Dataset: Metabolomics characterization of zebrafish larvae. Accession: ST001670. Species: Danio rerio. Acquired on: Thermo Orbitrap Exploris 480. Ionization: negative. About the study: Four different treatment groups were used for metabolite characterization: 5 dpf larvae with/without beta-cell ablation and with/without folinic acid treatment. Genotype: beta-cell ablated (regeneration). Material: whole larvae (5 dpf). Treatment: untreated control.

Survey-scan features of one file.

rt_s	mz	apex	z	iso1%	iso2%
156	224.028	7.0e4	-	-	-
156	581.140	6.9e4	1	54	-
156	456.810	6.4e4	-	-	-
156	340.286	6.1e4	-	-	-
156	831.502	6.0e4	-	-	-
156	241.964	5.8e4	-	-	-
156	418.045	5.6e4	-	-	-
156	846.528	4.9e4	-	-	-
157	375.039	5.0e5	1	17	-
157	123.902	4.8e5	-	-	-
157	114.936	3.1e5	-	-	-
157	201.150	1.8e5	-	-	-
157	132.868	1.8e5	-	-	-
157	454.103	1.1e5	-	-	-
157	115.076	1.1e5	-	-	-
157	222.023	1.0e5	-	-	-
157	127.897	7.0e4	-	-	-
157	398.291	6.9e4	-	-	-
157	297.047	6.3e4	-	-	-
157	311.017	5.7e4	-	-	-
157	216.944	5.5e4	-	-	-
157	89.024	5.3e5	-	-	-
157	117.019	5.1e5	-	-	-
157	446.096	3.1e5	-	-	-
157	161.009	2.9e5	-	-	-
157	202.546	2.6e5	2	25	-
157	213.113	2.4e5	1	14	-
157	125.900	1.8e5	-	-	-
157	98.171	1.5e5	-	-	-
157	221.800	1.3e5	-	-	-
157	71.014	1.1e5	-	-	-
157	188.065	9.2e4	-	-	-
157	181.062	6.4e4	-	-	-
157	406.100	5.0e4	-	-	-
158	257.176	4.4e5	1	16	-
158	179.035	4.4e5	1	16	-
158	214.833	2.1e5	-	-	-
158	159.030	1.9e5	-	-	-
158	212.835	1.6e5	-	-	-
158	116.934	1.4e5	-	-	-
158	164.047	1.1e5	-	-	-
158	312.987	1.1e5	-	-	-
158	195.078	5.6e4	-	-	-
159	385.065	2.6e5	1	19	-
159	227.129	2.5e5	1	22	-
159	180.813	1.7e5	-	-	-
159	338.164	9.6e4	-	-	-
159	217.042	7.9e4	-	-	-
159	896.537	7.7e4	-	-	-
159	203.869	7.3e4	-	-	-
159	561.155	6.6e4	-	-	-
159	217.058	5.7e4	-	-	-
159	303.018	5.5e4	-	-	-
159	758.498	5.5e4	-	-	-
159	171.139	5.2e4	-	-	-
159	434.201	4.9e4	-	-	-
159	178.815	2.9e5	-	-	-
159	176.817	1.9e5	-	-	-
159	350.164	1.1e5	-	-	-
159	269.746	1.1e5	-	-	-
159	268.192	9.6e4	-	-	-
159	535.198	6.7e4	-	-	-
159	265.750	6.5e4	-	-	-
159	815.674	5.8e4	-	-	-
159	175.025	4.9e4	-	-	-
160	170.057	2.4e5	-	-	-
160	126.031	1.7e5	-	-	-
160	245.139	1.1e5	-	-	-
160	206.034	1.1e5	-	-	-
160	427.176	5.0e4	-	-	-
160	214.060	4.9e4	-	-	-
161	220.767	3.9e5	-	-	-
161	222.017	3.4e5	-	-	-
161	200.002	2.7e5	-	-	-
161	375.112	2.0e5	-	-	-
161	226.761	1.9e5	-	-	-
161	179.844	1.8e5	-	-	-
161	181.842	1.7e5	-	-	-
161	287.198	1.7e5	-	-	-
161	251.981	1.3e5	-	-	-
161	231.992	1.2e5	-	-	-
161	252.091	1.1e5	-	-	-
161	229.108	9.9e4	-	-	-
161	290.197	9.7e4	-	-	-
161	429.095	9.2e4	-	-	-
161	311.187	8.4e4	-	-	-
161	226.007	8.1e4	-	-	-
161	187.061	7.1e4	-	-	-
161	358.133	6.4e4	-	-	-
161	230.960	5.5e4	-	-	-
161	814.671	4.9e4	-	-	-
161	315.181	4.6e5	1	16	-
161	225.008	4.5e5	-	-	-
161	171.848	4.3e5	-	-	-
161	859.532	3.4e5	1	74	-
161	747.519	3.1e5	-	-	-
161	159.103	2.7e5	-	-	-
161	786.649	2.4e5	-	-	-
161	391.285	2.2e5	1	28	-
161	98.172	2.0e5	-	-	-
161	256.784	1.7e5	-	-	-
161	303.681	1.7e5	-	-	-
161	225.017	1.5e5	-	-	-
161	348.148	1.4e5	-	-	-
161	333.192	1.4e5	-	-	-
161	393.007	1.3e5	-	-	-
161	249.983	1.3e5	-	-	-
161	431.228	1.3e5	-	-	-
161	278.107	1.3e5	-	-	-
161	298.959	1.1e5	-	-	-
161	196.998	1.1e5	-	-	-
161	290.143	1.1e5	-	-	-
161	454.329	1.0e5	1	36	-
161	98.283	9.4e4	-	-	-
161	309.700	9.4e4	-	-	-
161	258.938	8.7e4	-	-	-
161	176.850	8.6e4	-	-	-
161	384.185	7.4e4	-	-	-
161	260.936	6.5e4	-	-	-
161	239.033	5.9e4	-	-	-
161	154.087	5.2e4	-	-	-
162	401.161	2.7e5	1	31	-
162	296.962	1.1e5	-	-	-
162	325.083	1.0e5	-	-	-
162	409.117	7.3e4	-	-	-
163	167.028	2.3e5	-	-	-
163	260.780	1.6e5	-	-	-
163	92.727	1.5e5	-	-	-
163	201.040	1.3e5	-	-	-
163	280.122	8.9e4	-	-	-
163	411.115	7.9e4	-	-	-
163	384.102	7.4e4	-	-	-
163	270.117	7.0e4	-	-	-
163	202.066	6.2e4	-	-	-
163	174.086	5.9e4	-	-	-
163	79.030	4.7e5	-	-	-
163	326.270	4.4e5	1	26	-
163	157.087	4.2e5	-	-	-
163	787.652	3.6e5	-	-	-
163	173.118	3.3e5	-	-	-
163	258.782	2.6e5	-	-	-
163	313.696	2.5e5	-	-	-
163	336.149	2.5e5	-	-	-
163	311.698	2.2e5	-	-	-
163	226.021	2.0e5	-	-	-
163	301.166	1.9e5	-	-	-
163	397.114	1.9e5	1	27	-
163	507.203	1.9e5	1	49	-
163	216.981	1.8e5	-	-	-
163	519.260	1.7e5	1	31	-
163	871.532	1.3e5	1	46	-
163	315.694	8.8e4	-	-	-
163	322.133	8.4e4	-	-	-
163	138.050	8.1e4	-	-	-
163	299.187	7.7e4	-	-	-
163	238.018	7.3e4	-	-	-
163	147.947	6.5e4	-	-	-
163	521.275	6.0e4	-	-	-
163	240.161	5.5e4	-	-	-
163	342.059	5.1e4	-	-	-
163	297.585	4.9e4	-	-	-
164	195.539	5.2e5	2	17	-
164	266.933	3.6e5	-	-	-
164	264.935	3.5e5	-	-	-
164	167.035	3.5e5	-	-	-
164	519.203	2.3e5	1	34	-
164	187.134	2.0e5	-	-	-
164	102.010	1.8e5	-	-	-
164	334.133	1.7e5	-	-	-
164	387.145	1.3e5	-	-	-
164	300.939	1.2e5	-	-	-
164	298.941	1.1e5	-	-	-
164	101.024	1.1e5	-	-	-
164	243.124	1.0e5	-	-	-
164	292.094	1.0e5	-	-	-
164	368.012	8.1e4	-	-	-
164	167.020	8.0e4	-	-	-
164	297.171	7.4e4	-	-	-
164	328.213	7.4e4	-	-	-
164	123.045	6.9e4	-	-	-
164	225.113	6.9e4	-	-	-
164	217.017	6.2e4	-	-	-
164	327.175	5.8e4	-	-	-
164	382.169	5.7e4	-	-	-
164	417.213	5.5e4	-	-	-
164	214.029	5.4e4	-	-	-
165	184.001	4.1e5	-	-	-
165	310.097	2.4e5	-	-	-
165	189.077	2.0e5	-	-	-
165	183.502	2.0e5	-	-	-
165	117.092	1.8e5	-	-	-
165	392.085	1.2e5	-	-	-
165	213.026	4.8e4	-	-	-
165	313.050	2.1e5	-	-	-
165	247.003	1.3e5	-	-	-
165	187.098	1.2e5	-	-	-
165	211.134	6.6e4	-	-	-
165	289.058	6.5e4	-	-	-
165	200.031	6.2e4	-	-	-
166	261.007	4.3e5	-	-	-
166	275.150	2.9e5	-	-	-
166	186.067	1.8e5	-	-	-
166	311.071	1.7e5	-	-	-
166	254.176	1.6e5	-	-	-
166	265.110	1.3e5	-	-	-
166	267.748	1.3e5	-	-	-
166	286.969	1.2e5	-	-	-
166	188.002	1.2e5	-	-	-
166	255.124	9.0e4	-	-	-
166	347.207	8.1e4	-	-	-
166	216.012	8.0e4	-	-	-
166	316.991	7.7e4	-	-	-
166	155.108	6.8e4	-	-	-
166	172.528	6.7e4	-	-	-
166	332.117	6.3e4	-	-	-
166	473.276	6.1e4	-	-	-
166	200.986	5.2e4	-	-	-
166	273.053	4.9e4	-	-	-
167	142.981	4.7e5	-	-	-
167	183.103	2.8e5	-	-	-
167	192.034	1.2e5	-	-	-
167	329.270	1.1e5	-	-	-
167	379.252	8.9e4	-	-	-
167	283.155	8.3e4	-	-	-
167	197.082	8.0e4	-	-	-
167	215.092	7.5e4	-	-	-
167	465.145	6.7e4	-	-	-
167	419.229	5.0e4	-	-	-
167	193.051	2.6e5	-	-	-
167	212.835	1.5e5	-	-	-
167	250.076	1.5e5	-	-	-
167	130.931	1.4e5	-	-	-
167	153.086	1.4e5	-	-	-
167	224.060	1.0e5	-	-	-
167	545.279	1.0e5	-	-	-
167	112.015	9.0e4	-	-	-
167	216.830	7.1e4	-	-	-
167	393.007	6.8e4	-	-	-
167	127.004	6.4e4	-	-	-
167	205.867	5.8e4	-	-	-
168	300.157	4.7e5	-	-	-
168	309.280	3.2e5	1	23	-
168	204.067	3.0e5	-	-	-
168	170.082	2.4e5	-	-	-
168	294.062	2.4e5	-	-	-
168	267.976	2.1e5	-	-	-
168	475.066	2.1e5	-	-	-
168	246.073	1.9e5	-	-	-
168	165.019	1.8e5	-	-	-
168	214.833	1.7e5	-	-	-
168	364.122	1.5e5	-	-	-
168	287.150	1.4e5	-	-	-
168	537.213	1.4e5	-	-	-
168	245.097	1.3e5	-	-	-
168	346.162	1.2e5	-	-	-
168	550.279	1.1e5	-	-	-
168	220.055	1.1e5	-	-	-
168	241.108	9.5e4	-	-	-
168	343.162	9.4e4	-	-	-
168	132.929	8.7e4	-	-	-
168	477.590	7.7e4	-	-	-
168	477.250	7.6e4	-	-	-
168	391.198	7.2e4	-	-	-
168	155.071	6.7e4	-	-	-
168	313.636	6.7e4	-	-	-
168	273.134	6.7e4	-	-	-
168	213.077	6.1e4	-	-	-
168	171.030	5.7e4	-	-	-
168	225.796	5.2e4	-	-	-
168	283.244	5.2e4	-	-	-
168	127.040	5.2e4	-	-	-
169	264.091	4.9e5	-	-	-
169	251.059	4.1e5	-	-	-
169	399.145	3.9e5	1	17	-
169	517.211	3.9e5	1	29	-
169	265.075	3.6e5	-	-	-
169	173.118	3.3e5	-	-	-
169	222.029	3.2e5	-	-	-
169	241.073	2.1e5	-	-	-
169	265.978	1.9e5	-	-	-
169	593.369	1.3e5	1	43	-
169	248.060	1.3e5	-	-	-
169	257.102	1.3e5	-	-	-
169	591.354	1.3e5	-	-	-
169	233.030	1.2e5	-	-	-
169	239.105	1.2e5	-	-	-
169	257.139	1.1e5	-	-	-
169	168.041	1.1e5	-	-	-
169	145.087	1.1e5	-	-	-
169	169.087	1.1e5	-	-	-
169	236.093	1.0e5	-	-	-
169	224.026	9.7e4	-	-	-
169	165.056	9.7e4	-	-	-
169	80.002	9.6e4	-	-	-
169	276.128	7.7e4	-	-	-
169	223.798	7.4e4	-	-	-
169	897.549	7.3e4	-	-	-
169	774.537	6.6e4	-	-	-
169	271.155	5.9e4	-	-	-
169	207.103	5.6e4	-	-	-
169	461.276	5.0e4	-	-	-
169	137.986	4.9e4	-	-	-
169	188.531	4.1e5	-	-	-
169	238.076	4.0e5	-	-	-
169	120.032	2.5e5	-	-	-
169	297.056	1.4e5	-	-	-
169	378.168	1.4e5	-	-	-
169	286.204	1.2e5	-	-	-
169	237.088	1.0e5	-	-	-
169	378.069	9.8e4	-	-	-
169	146.908	8.6e4	-	-	-
169	143.071	8.2e4	-	-	-
169	810.528	8.1e4	-	-	-
169	577.151	7.6e4	-	-	-
169	201.113	7.4e4	-	-	-
169	390.138	6.6e4	-	-	-
169	477.088	6.4e4	-	-	-
169	221.801	5.8e4	-	-	-
170	217.108	3.1e5	-	-	-
170	255.078	2.8e5	-	-	-
170	413.182	1.5e5	-	-	-
170	319.140	1.4e5	-	-	-
170	447.260	1.2e5	-	-	-
170	191.020	9.2e4	-	-	-
170	405.213	7.6e4	-	-	-
170	128.018	7.6e4	-	-	-
170	225.077	7.1e4	-	-	-
170	849.547	6.3e4	-	-	-
170	313.159	5.8e4	-	-	-
170	375.203	4.9e4	-	-	-
171	97.030	4.6e5	-	-	-
171	193.035	4.3e5	-	-	-
171	85.029	4.1e5	-	-	-
171	760.513	3.4e5	1	48	-
171	837.544	3.1e5	1	34	-
171	343.149	2.3e5	2	48	-
171	297.088	2.3e5	-	-	-
171	444.123	2.0e5	-	-	-
171	271.040	1.8e5	-	-	-
171	204.104	1.8e5	-	-	-
171	342.141	1.7e5	-	-	-
171	322.123	1.7e5	-	-	-
171	589.338	1.6e5	1	40	-
171	228.084	1.4e5	-	-	-
171	286.003	1.4e5	-	-	-
171	578.134	1.4e5	-	-	-
171	296.096	1.2e5	-	-	-
171	182.004	1.2e5	-	-	-
171	389.029	1.2e5	-	-	-
171	773.534	1.0e5	-	-	-
171	312.629	9.8e4	2	44	-
171	245.103	8.9e4	-	-	-
171	441.156	8.0e4	-	-	-
171	300.629	7.9e4	-	-	-
171	215.129	6.3e4	-	-	-
171	332.154	6.0e4	-	-	-
171	535.197	5.6e4	-	-	-
171	98.396	5.3e4	-	-	-
171	127.897	5.2e4	-	-	-
171	139.004	4.8e4	-	-	-
171	529.786	4.9e5	-	-	-
171	359.092	4.8e5	-	-	-
171	503.196	4.6e5	1	24	-
171	267.056	2.9e5	-	-	-
171	282.081	2.7e5	-	-	-
171	157.051	2.3e5	-	-	-
171	192.067	2.3e5	-	-	-
171	358.670	2.2e5	2	65	-
171	529.286	1.5e5	-	-	-
171	301.636	1.2e5	-	-	-
171	230.013	1.1e5	-	-	-
171	787.532	6.2e4	-	-	-
171	371.044	5.4e4	-	-	-
172	113.024	3.3e5	-	-	-
172	276.074	3.1e5	-	-	-
172	206.082	2.4e5	-	-	-
172	103.004	1.8e5	-	-	-
172	75.009	1.7e5	-	-	-
172	202.108	1.3e5	-	-	-
172	554.288	9.6e4	-	-	-
172	403.140	9.2e4	-	-	-
172	220.065	8.5e4	-	-	-
172	137.024	6.0e4	-	-	-
173	284.944	4.7e5	-	-	-
173	514.284	4.4e5	1	27	-
173	308.118	3.1e5	1	14	-
173	266.016	3.0e5	-	-	-
173	389.055	2.7e5	-	-	-
173	211.098	2.5e5	-	-	-
173	171.066	2.4e5	-	-	-
173	489.180	2.2e5	-	-	-
173	163.025	2.0e5	-	-	-
173	226.145	1.8e5	-	-	-
173	261.134	1.7e5	-	-	-
173	160.025	1.7e5	-	-	-
173	307.031	1.5e5	-	-	-
173	345.165	1.3e5	-	-	-
173	595.385	1.2e5	-	-	-
173	319.176	1.1e5	-	-	-
173	403.197	1.1e5	-	-	-
